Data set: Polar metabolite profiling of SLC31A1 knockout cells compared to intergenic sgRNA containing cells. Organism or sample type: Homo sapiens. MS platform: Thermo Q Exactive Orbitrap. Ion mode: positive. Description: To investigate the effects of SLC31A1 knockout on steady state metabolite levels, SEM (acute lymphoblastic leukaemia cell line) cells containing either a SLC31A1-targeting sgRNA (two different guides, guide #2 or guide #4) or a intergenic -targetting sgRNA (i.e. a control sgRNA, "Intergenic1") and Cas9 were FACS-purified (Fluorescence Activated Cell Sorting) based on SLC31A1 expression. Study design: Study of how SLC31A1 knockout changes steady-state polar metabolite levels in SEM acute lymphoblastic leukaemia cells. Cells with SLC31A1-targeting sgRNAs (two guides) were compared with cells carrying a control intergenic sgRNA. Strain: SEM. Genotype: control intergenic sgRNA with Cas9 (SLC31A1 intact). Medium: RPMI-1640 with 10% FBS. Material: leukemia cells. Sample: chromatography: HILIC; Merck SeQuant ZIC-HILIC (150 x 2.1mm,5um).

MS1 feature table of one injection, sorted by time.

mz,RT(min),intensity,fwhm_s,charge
285.108,6.85,1.2e5,10,-
278.087,6.85,1.2e5,6,-
240.050,6.85,1.2e5,21,-
306.118,6.85,1.2e5,5,-
219.043,6.85,1.1e5,6,-
152.034,6.85,1.1e5,43,-
199.060,6.87,9.0e5,9,-
258.108,6.87,4.5e5,9,-
252.107,6.87,3.4e5,12,-
129.066,6.87,3.2e5,20,-
255.097,6.87,3.1e5,22,-
139.039,6.87,3.1e5,9,-
149.071,6.87,3.1e5,9,-
119.016,6.87,2.4e5,8,-
245.113,6.87,2.3e5,13,-
240.086,6.87,2.1e5,10,-
126.091,6.87,2.1e5,67,-
113.023,6.87,2.1e5,34,-
242.066,6.87,2.0e5,12,-
280.090,6.87,1.9e5,7,-
315.070,6.87,1.8e5,27,-
188.092,6.87,1.7e5,12,-
273.037,6.87,1.6e5,12,-
272.076,6.87,1.6e5,24,-
286.092,6.87,1.5e5,26,-
170.081,6.87,1.5e5,15,-
209.056,6.87,1.4e5,17,-
276.064,6.87,1.1e5,7,-
161.092,6.89,1.0e6,21,-
148.060,6.89,6.5e5,9,-
200.055,6.89,5.8e5,14,-
331.065,6.89,2.7e5,10,-
185.056,6.89,2.5e5,12,-
131.034,6.89,2.3e5,9,-
106.050,6.89,2.2e5,9,-
98.024,6.89,2.2e5,8,-
160.097,6.89,2.2e5,38,-
116.034,6.89,2.0e5,7,-
233.065,6.89,1.8e5,22,-
194.044,6.89,1.5e5,5,-
169.049,6.89,1.3e5,15,-
153.055,6.89,1.3e5,14,-
308.097,6.89,1.3e5,12,-
180.102,6.89,1.1e5,61,-
205.118,6.91,1.0e6,10,1
148.097,6.91,7.7e5,14,-
227.086,6.91,3.9e5,17,-
205.082,6.91,3.2e5,9,-
188.055,6.91,2.7e5,12,-
142.086,6.91,2.2e5,36,-
114.055,6.91,2.0e5,14,-
383.150,6.91,1.7e5,15,-
180.077,6.91,1.6e5,7,-
136.062,6.91,1.2e5,12,-
179.044,6.91,1.2e5,12,-
361.168,6.91,1.1e5,14,-
158.045,6.93,1.0e6,16,-
140.034,6.93,4.0e5,21,-
383.217,6.93,3.2e5,116,-
212.103,6.93,2.7e5,23,-
228.098,6.93,1.9e5,13,-
140.047,6.93,1.8e5,8,-
305.086,6.93,1.5e5,13,-
158.058,6.93,1.4e5,7,-
268.081,6.93,1.1e5,16,-
338.341,6.93,1.1e5,28,-
156.077,6.95,2.3e5,10,-
283.038,6.95,2.2e5,31,-
139.087,6.95,1.5e5,12,-
147.080,6.95,1.2e5,99,-
231.061,6.95,1.2e5,14,-
168.066,6.96,2.4e5,28,-
166.071,6.96,2.0e5,28,-
216.086,6.98,1.1e6,13,1
284.033,6.98,6.8e5,10,1
186.124,6.98,3.6e5,14,-
134.081,6.98,2.7e5,27,-
261.121,6.98,2.4e5,13,-
169.097,6.98,2.4e5,14,-
212.011,6.98,1.5e5,15,-
226.180,6.98,1.2e5,88,-
191.103,7.00,1.2e6,14,1
202.119,7.00,6.7e5,20,1
130.086,7.00,5.8e5,16,-
218.066,7.00,2.7e5,29,-
150.076,7.00,1.9e5,22,-
125.023,7.00,1.8e5,16,-
144.102,7.00,1.1e5,28,-
190.071,7.02,7.0e5,13,-
261.144,7.02,5.3e5,9,-
132.066,7.02,3.6e5,26,-
128.071,7.02,2.8e5,30,-
401.068,7.02,1.2e5,10,-
212.127,7.02,1.1e5,19,-
304.102,7.04,2.3e5,9,-
112.039,7.04,1.8e5,24,-
250.988,7.04,1.8e5,31,-
197.056,7.04,1.8e5,10,-
269.077,7.04,1.7e5,14,-
285.058,7.04,1.6e5,16,-
